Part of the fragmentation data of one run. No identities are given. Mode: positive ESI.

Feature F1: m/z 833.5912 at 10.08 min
99.0816:33, 115.0756:27, 117.0922:93, 157.1038:39, 157.1215:33, 175.1342:72, 186.1267:29, 233.1760:44, 313.1985:27, 371.2411:33, 389.2535:94, 447.2954:100, 505.3365:90, 563.3759:80, 621.4234:67, 622.4254:33, 679.4627:60, 680.4655:27, 737.5083:59, 738.5132:27, 795.5461:54, 831.6129:37

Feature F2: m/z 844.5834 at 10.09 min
117.0913:1, 157.1207:1, 175.1370:1, 186.1244:1, 215.1460:1, 365.1420:1, 389.2552:1, 447.2971:1, 505.3411:1, 563.3774:1, 621.4214:1, 679.4711:1, 737.5012:1, 841.5876:1, 841.9135:1, 842.2432:1, 842.5877:1, 844.5830:100

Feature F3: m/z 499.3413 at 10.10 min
215.1044:9, 233.0396:4, 243.1324:2, 386.3815:3, 480.4763:3, 497.4077:3, 497.4512:4, 499.3409:100

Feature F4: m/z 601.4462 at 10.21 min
95.0875:4, 307.1956:3, 315.1580:7, 317.1744:100, 318.1777:19, 319.1864:11, 319.2207:4, 357.2827:4, 411.3685:8, 412.3690:3, 545.4122:4, 598.4639:4, 599.4306:14, 601.4437:37

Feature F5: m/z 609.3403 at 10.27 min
115.9653:4, 117.9593:2, 123.1188:1, 158.9859:2, 164.9201:14, 174.0719:2, 197.9184:2, 215.9284:4, 224.0916:3, 232.1161:1, 237.2272:2, 266.2527:1, 355.0729:3, 356.0776:2, 369.3542:2, 423.3599:6, 424.3779:1, 501.4625:1, 607.3262:38, 607.4434:3, 607.4963:5, 609.3417:100

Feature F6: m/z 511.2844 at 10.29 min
95.0875:7, 97.1018:3, 142.9391:100, 144.9389:6, 224.2378:5, 236.2387:35, 237.2397:7, 250.2518:4, 254.2457:3, 264.2680:24, 265.2770:6, 282.2766:6, 292.3029:4, 318.7928:7, 336.8022:5, 381.7959:6, 509.4199:17

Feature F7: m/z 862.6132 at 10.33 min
115.0759:38, 117.0909:96, 157.1048:40, 157.1208:30, 175.1341:63, 186.1263:39, 233.1773:50, 389.2523:65, 447.2941:100, 505.3370:75, 561.3617:25, 563.3760:73, 564.3795:27, 621.4201:80, 622.4208:35, 679.4642:81, 680.4699:29, 737.5072:61, 738.5113:26, 795.5462:40, 796.5490:26, 853.5870:28

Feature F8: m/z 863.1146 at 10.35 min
99.0814:26, 117.0913:92, 157.1050:53, 157.1219:52, 175.1338:76, 186.1249:48, 233.1756:45, 313.2006:26, 389.2516:84, 447.2933:91, 448.2982:24, 505.3330:100, 506.3413:26, 563.3770:89, 564.3802:27, 621.4183:86, 622.4209:28, 679.4615:79, 680.4573:37, 737.5007:76, 795.5438:62, 853.5822:27

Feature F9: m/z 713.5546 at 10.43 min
89.0620:1, 355.0696:1, 710.5652:2, 711.5461:2, 713.5548:100

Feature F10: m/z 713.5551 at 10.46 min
115.9665:1, 278.2499:1, 357.2818:2, 369.3483:1, 497.2780:7, 697.6066:1, 710.5674:1, 711.5405:2, 711.5793:2, 713.5562:100

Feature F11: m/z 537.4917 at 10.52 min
137.0989:4, 250.2519:6, 252.2701:5, 256.2640:7, 262.2542:100, 263.2560:20, 264.2675:14, 265.2748:4, 280.2645:21, 281.2654:6, 318.7941:19, 336.8023:8, 355.0708:5, 363.7926:14, 379.7832:6, 381.8018:12, 408.7882:13, 426.8011:10, 453.7877:12, 471.7962:5, 518.4991:5, 535.4379:5

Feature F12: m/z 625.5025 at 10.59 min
393.9726:3, 475.9966:4, 477.9910:5, 540.0071:14, 558.0177:5, 622.0297:100, 623.0325:29, 625.5027:19

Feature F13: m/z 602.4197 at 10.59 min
117.0911:13, 175.1327:22, 227.2014:100, 233.1755:13, 285.2634:11, 319.2247:12, 331.2099:17, 351.2234:20, 371.2393:10, 380.2461:23, 389.2482:13, 409.2683:32, 409.7721:11, 429.2917:10, 438.2867:16, 447.2948:27, 448.2945:10, 467.3084:16, 496.3307:15, 505.3358:19, 525.3524:14, 563.3763:15

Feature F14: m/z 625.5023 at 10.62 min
475.9958:4, 477.9903:6, 540.0076:12, 558.0179:5, 622.0297:100, 623.0325:27, 625.5029:13

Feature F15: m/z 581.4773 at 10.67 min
94.0660:1, 109.1024:1, 123.1188:1, 233.2257:1, 245.2261:1, 250.2559:2, 251.2524:1, 262.2538:20, 263.2568:4, 280.2651:3, 281.2682:1, 282.2724:1, 452.3640:7, 453.3622:2, 544.5110:1, 558.0182:2, 562.5205:1, 579.4850:1, 581.4762:100

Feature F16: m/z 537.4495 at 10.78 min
250.2521:2, 252.2695:4, 264.2690:36, 265.2732:8, 278.2827:3, 282.2801:7, 283.2848:3, 318.7925:5, 319.7904:1, 336.8011:3, 355.0665:1, 363.7937:2, 381.7986:2, 408.7878:5, 426.7972:3, 453.7860:1, 471.7954:1, 520.5116:2, 535.4321:1, 537.4502:100

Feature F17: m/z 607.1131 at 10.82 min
87.0449:21, 88.0476:9, 97.0668:15, 99.0803:32, 108.0852:38, 115.0753:10, 115.9625:10, 117.0917:100, 157.1245:27, 175.1338:56, 233.1767:17, 241.1071:17, 285.0037:12, 309.2242:10, 604.4897:11, 605.3121:10, 605.4366:38

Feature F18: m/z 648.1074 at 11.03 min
115.9660:3, 117.0921:3, 177.1275:2, 186.1280:3, 231.9475:2, 232.1155:2, 313.1991:2, 331.2125:3, 337.1093:11, 380.2459:3, 380.7480:2, 389.2513:4, 445.2786:3, 447.2877:4, 467.3046:7, 505.3334:4, 525.3619:3, 563.3817:3, 621.4184:3, 645.4377:3, 645.4991:3, 648.1069:100

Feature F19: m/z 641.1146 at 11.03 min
99.0806:17, 117.0932:12, 175.1354:13, 233.1753:10, 261.1892:12, 331.2090:11, 357.2800:100, 358.2842:19, 380.2445:22, 389.2545:10, 409.2678:22, 409.7750:13, 438.2922:20, 438.7917:16, 447.2942:27, 467.3051:24, 467.8100:12, 496.3340:19, 505.3317:15, 563.3738:17, 639.3157:18, 639.5131:15

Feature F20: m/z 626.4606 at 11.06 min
117.0921:4, 175.1340:4, 478.9951:4, 540.0034:4, 541.0106:15, 542.0103:3, 559.0194:3, 622.0284:4, 623.0330:100, 624.0347:30

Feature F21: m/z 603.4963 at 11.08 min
115.9640:4, 177.1285:3, 179.0041:3, 194.9984:3, 196.9717:3, 197.0096:3, 213.0084:4, 263.1649:3, 319.2257:27, 320.2249:6, 601.4672:4, 603.4953:100

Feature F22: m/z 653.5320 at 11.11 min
115.9640:2, 117.0910:2, 124.0886:2, 174.0710:2, 209.0172:1, 233.1725:2, 245.1410:2, 249.0634:1, 315.1616:1, 317.1753:3, 337.1060:6, 338.1090:1, 409.3732:1, 424.1918:1, 447.2942:1, 505.3240:1, 621.4097:1, 650.5228:1, 651.4101:1, 651.5167:2, 651.9371:1, 653.5343:100

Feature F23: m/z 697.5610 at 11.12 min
267.1532:3, 359.0312:2, 416.3194:3, 423.3626:7, 424.3654:4, 694.5606:3, 695.5417:9, 697.5596:100

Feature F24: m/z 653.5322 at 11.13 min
117.0921:1, 117.9591:1, 119.9561:1, 124.0868:1, 174.0736:1, 193.0185:1, 232.1151:1, 245.1410:1, 317.1715:4, 337.1056:6, 338.1083:1, 423.1971:1, 447.2915:1, 505.3374:1, 563.3643:1, 563.3958:1, 621.4150:1, 650.1059:1, 650.4461:1, 651.4884:2, 651.5315:1, 653.5333:100

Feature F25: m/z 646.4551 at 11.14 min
115.9651:14, 117.9604:23, 175.1351:23, 186.1215:13, 203.0930:20, 233.1783:14, 255.2310:100, 256.2392:18, 307.1912:22, 337.1024:16, 342.7191:14, 371.2411:15, 389.2489:27, 438.2893:26, 447.2949:29, 467.3086:22, 496.3269:14, 505.3371:31, 563.3758:29, 621.4161:27, 643.4703:12, 643.7910:12

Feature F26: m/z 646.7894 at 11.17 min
115.9625:20, 117.0897:14, 175.1344:13, 255.2338:100, 256.2389:17, 261.1327:11, 263.1678:10, 337.1050:42, 380.2481:29, 389.2515:39, 409.2751:14, 438.2933:14, 447.2925:25, 467.3081:13, 467.8135:14, 496.3314:16, 505.3476:18, 525.3546:20, 603.4120:11, 621.4156:20, 622.4296:11, 644.5312:13

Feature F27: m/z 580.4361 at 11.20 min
115.9653:6, 117.9633:5, 163.0412:10, 167.0728:5, 194.0790:4, 195.0640:5, 195.0893:8, 264.2678:5, 278.2846:5, 386.3761:7, 562.4308:5, 563.4069:9, 577.4811:29, 578.4828:13, 580.4373:100

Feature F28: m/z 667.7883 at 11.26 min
389.2542:2, 438.2931:3, 447.2983:1, 467.3041:2, 525.3503:2, 553.3588:2, 621.4161:2, 631.4669:1, 648.1122:3, 648.7867:1, 664.4671:4, 665.5373:15, 665.9596:2, 666.2081:3, 667.7897:100

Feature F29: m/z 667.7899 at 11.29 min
81.0323:2, 119.9557:1, 186.1255:1, 247.0476:1, 351.2254:1, 380.2480:2, 380.7497:2, 389.2523:3, 409.7672:1, 438.2918:1, 438.7892:1, 447.2914:1, 467.3065:2, 496.3292:1, 505.3315:1, 621.4144:1, 664.4550:1, 665.4585:1, 665.5323:15, 665.9532:2, 666.2052:3, 667.7900:100

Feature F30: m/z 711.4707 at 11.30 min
80.9496:16, 82.9445:8, 115.9616:8, 177.1689:5, 247.0921:5, 365.1405:10, 419.2498:10, 449.2314:5, 474.3156:6, 653.4585:5, 653.5083:27, 654.5153:12, 667.4675:5, 675.4908:100, 676.4999:50, 677.4968:7, 678.4951:7, 708.1713:7, 708.4937:10, 709.1622:7, 709.5543:13, 711.4751:9

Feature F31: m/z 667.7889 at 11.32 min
117.0900:1, 313.1968:1, 351.2270:1, 380.2471:1, 380.7480:1, 389.2558:1, 409.2668:1, 438.2997:1, 447.2980:1, 448.2990:1, 467.3086:1, 467.8092:1, 496.3382:1, 505.3384:1, 525.3505:1, 563.3715:1, 583.4012:1, 621.4159:1, 665.5359:2, 665.9597:1, 666.2051:2, 667.7891:100

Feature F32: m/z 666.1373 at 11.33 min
175.1343:25, 322.1974:22, 380.2431:42, 389.2620:21, 409.2776:37, 437.2923:21, 438.2822:46, 438.7894:30, 447.2863:33, 467.3083:66, 495.2692:23, 496.3293:50, 505.3354:25, 525.3555:21, 554.3669:19, 563.3712:33, 607.5234:21, 621.4191:30, 662.5380:31, 662.7828:26, 663.4787:100, 664.4701:68

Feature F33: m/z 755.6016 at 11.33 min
117.9623:2, 284.2653:2, 413.1979:3, 701.5032:3, 752.5152:2, 753.5274:2, 753.5891:2, 755.6016:100

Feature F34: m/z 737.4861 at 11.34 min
80.9482:31, 82.9458:20, 679.5297:24, 680.5352:11, 701.5096:100, 702.5140:58, 703.5118:12, 735.5627:10, 737.4818:7

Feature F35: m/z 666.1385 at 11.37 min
157.1055:46, 233.1752:60, 313.2018:94, 380.2478:86, 389.2539:46, 409.2713:54, 409.7712:75, 438.2843:44, 438.7935:51, 447.2953:72, 448.2964:50, 467.3127:81, 496.3318:66, 525.3449:45, 525.8549:46, 563.3778:100, 621.4153:69, 662.5387:40, 663.4666:97, 663.5616:96, 664.5027:47, 664.5533:44

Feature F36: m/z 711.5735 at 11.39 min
115.9644:1, 117.0936:1, 401.2331:4, 667.4622:2, 667.7905:2, 708.5000:1, 708.5986:1, 709.1808:1, 709.4256:1, 709.5671:3, 711.5761:100

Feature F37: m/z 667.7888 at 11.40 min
117.0908:1, 331.2133:1, 380.2475:1, 389.2542:1, 409.2717:1, 438.2911:1, 439.2880:1, 447.2988:1, 467.3131:1, 505.3289:1, 525.3534:1, 621.4211:1, 664.4866:1, 665.5369:1, 665.9589:1, 666.2056:1, 667.7889:100

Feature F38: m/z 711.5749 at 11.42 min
115.9638:1, 460.2842:1, 667.4604:2, 708.5289:1, 709.5515:2, 711.5748:100

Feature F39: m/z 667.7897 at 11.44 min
384.1449:1, 389.2501:1, 438.2881:1, 440.2105:2, 447.2953:1, 467.3089:1, 495.2709:1, 496.2691:4, 496.3336:1, 497.2775:1, 551.3322:1, 552.3370:3, 553.3365:1, 563.3720:1, 608.3960:1, 609.4025:1, 621.4189:1, 664.4549:1, 665.5411:1, 665.9506:1, 666.2048:2, 667.7885:100

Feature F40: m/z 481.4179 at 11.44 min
462.4131:14, 479.4330:3, 481.4181:100

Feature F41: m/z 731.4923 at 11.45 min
69.0451:13, 309.2767:5, 409.3885:3, 495.2597:4, 607.3889:4, 686.4406:24, 687.4461:100, 688.4443:19, 689.4481:4

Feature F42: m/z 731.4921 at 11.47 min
69.0456:12, 211.0921:5, 309.2789:8, 409.3805:9, 495.2691:3, 551.3329:5, 607.3954:3, 619.4753:6, 641.4547:4, 663.4481:5, 685.4367:7, 686.4437:23, 687.4452:100, 688.4474:17

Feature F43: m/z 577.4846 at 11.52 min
142.9380:4, 280.2624:4, 325.2124:4, 575.4153:44, 577.4817:100

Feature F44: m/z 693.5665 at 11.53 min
655.4725:2, 667.4515:8, 667.7892:8, 668.1161:2, 668.4577:3, 691.4969:3, 691.5602:5, 693.5640:100

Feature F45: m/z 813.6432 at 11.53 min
701.5093:3, 813.6443:100

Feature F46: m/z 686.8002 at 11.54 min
289.1058:5, 309.2795:7, 313.1985:3, 380.2503:3, 389.2559:2, 409.2675:2, 563.3846:2, 667.4537:8, 667.7947:16, 668.1311:6, 668.4627:2, 684.4630:2, 686.8010:100

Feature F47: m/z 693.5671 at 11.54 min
310.2936:2, 576.5433:3, 633.4725:3, 655.4730:2, 667.4556:5, 667.7886:3, 668.1227:4, 668.4567:2, 691.4981:2, 691.5515:4, 691.7924:4, 693.5650:100

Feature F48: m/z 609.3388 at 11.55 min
214.1629:2, 327.2286:4, 607.3259:31, 607.5037:4, 609.3429:100

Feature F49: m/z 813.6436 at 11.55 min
284.2689:3, 701.5181:2, 702.5146:2, 703.5187:1, 811.6326:1, 813.6462:100

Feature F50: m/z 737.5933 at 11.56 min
616.4926:9, 680.5386:6, 686.8025:5, 687.1364:6, 690.5234:5, 701.5094:55, 702.5117:22, 703.5251:8, 737.5906:100

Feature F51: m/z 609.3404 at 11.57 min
164.9215:1, 261.1166:1, 327.2352:1, 606.4448:1, 606.5009:2, 607.3231:22, 607.4631:2, 607.5125:3, 609.3411:100

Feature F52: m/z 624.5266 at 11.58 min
393.9734:4, 477.9900:5, 540.0081:14, 558.0209:4, 622.0312:100, 624.5307:34

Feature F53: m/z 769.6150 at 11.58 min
284.2664:1, 767.6202:2, 769.6184:100

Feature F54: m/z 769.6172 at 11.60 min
283.2675:1, 284.2679:1, 687.1519:1, 767.6031:1, 769.6180:100

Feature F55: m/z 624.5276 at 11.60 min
393.9725:6, 540.0078:13, 558.0150:4, 622.0292:100, 624.5269:54

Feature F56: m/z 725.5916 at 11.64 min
80.9508:2, 685.4323:12, 686.4306:4, 686.8143:2, 687.1273:3, 687.4777:3, 689.5032:2, 722.4829:2, 723.5557:4, 723.5960:5, 723.9939:2, 725.5923:100

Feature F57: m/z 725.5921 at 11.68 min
685.4418:3, 686.4403:1, 686.7955:1, 687.1213:1, 689.5124:1, 722.4833:1, 723.5915:1, 723.9986:1, 725.5920:100

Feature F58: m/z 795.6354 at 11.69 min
80.9485:1, 686.7957:2, 687.4581:1, 795.6359:100

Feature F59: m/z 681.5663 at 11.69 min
117.0913:9, 157.1046:8, 313.2024:10, 351.2241:11, 365.1362:14, 380.2471:13, 380.7474:10, 389.2543:15, 409.2675:22, 438.2898:27, 438.7910:7, 447.2963:14, 467.3086:24, 467.8147:9, 496.3299:19, 505.3381:12, 525.3514:16, 525.8569:7, 554.3784:10, 679.4669:11, 679.5641:11, 681.5655:100

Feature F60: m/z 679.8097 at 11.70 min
117.0920:43, 175.1329:38, 186.1245:36, 313.1977:48, 337.1051:34, 351.2257:38, 365.1413:47, 380.2467:73, 380.7447:31, 389.2537:37, 409.2684:98, 409.7644:61, 438.2907:100, 438.7909:52, 447.2970:86, 467.3074:96, 467.8120:45, 496.3291:51, 496.8346:39, 525.3489:56, 525.8554:30, 554.3672:31

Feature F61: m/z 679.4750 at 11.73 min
117.0918:27, 313.1992:22, 351.2245:30, 365.1375:29, 371.2418:20, 380.2431:34, 389.2516:49, 409.2683:70, 409.7693:40, 438.2902:66, 438.7930:38, 447.2962:64, 467.3132:100, 467.8112:40, 496.3273:62, 496.8324:51, 505.3377:27, 525.3511:60, 525.8564:23, 554.3736:30, 603.4144:21, 679.4668:24

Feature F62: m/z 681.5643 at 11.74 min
117.0916:5, 175.1351:5, 365.1404:4, 371.2397:4, 380.2451:7, 389.2482:6, 409.2681:14, 409.7671:6, 438.2900:13, 438.7921:4, 447.2964:8, 467.3090:17, 467.8142:7, 496.3303:8, 496.8317:5, 497.3380:4, 505.3321:4, 525.3513:9, 583.3920:6, 679.4620:4, 679.5583:5, 681.5668:100

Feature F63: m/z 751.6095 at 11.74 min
80.9486:1, 337.1022:1, 686.8076:1, 687.1363:1, 687.4551:1, 690.6028:1, 749.4890:1, 749.5913:2, 751.6077:100

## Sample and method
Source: Homo sapiens
Mass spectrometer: maXis
Preparation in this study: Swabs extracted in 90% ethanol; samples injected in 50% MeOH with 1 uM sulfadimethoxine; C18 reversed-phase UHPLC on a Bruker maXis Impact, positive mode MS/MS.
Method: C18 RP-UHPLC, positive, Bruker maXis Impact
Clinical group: pregnant
Treatment: before probiotic supplement
Material: rectal swab
Title: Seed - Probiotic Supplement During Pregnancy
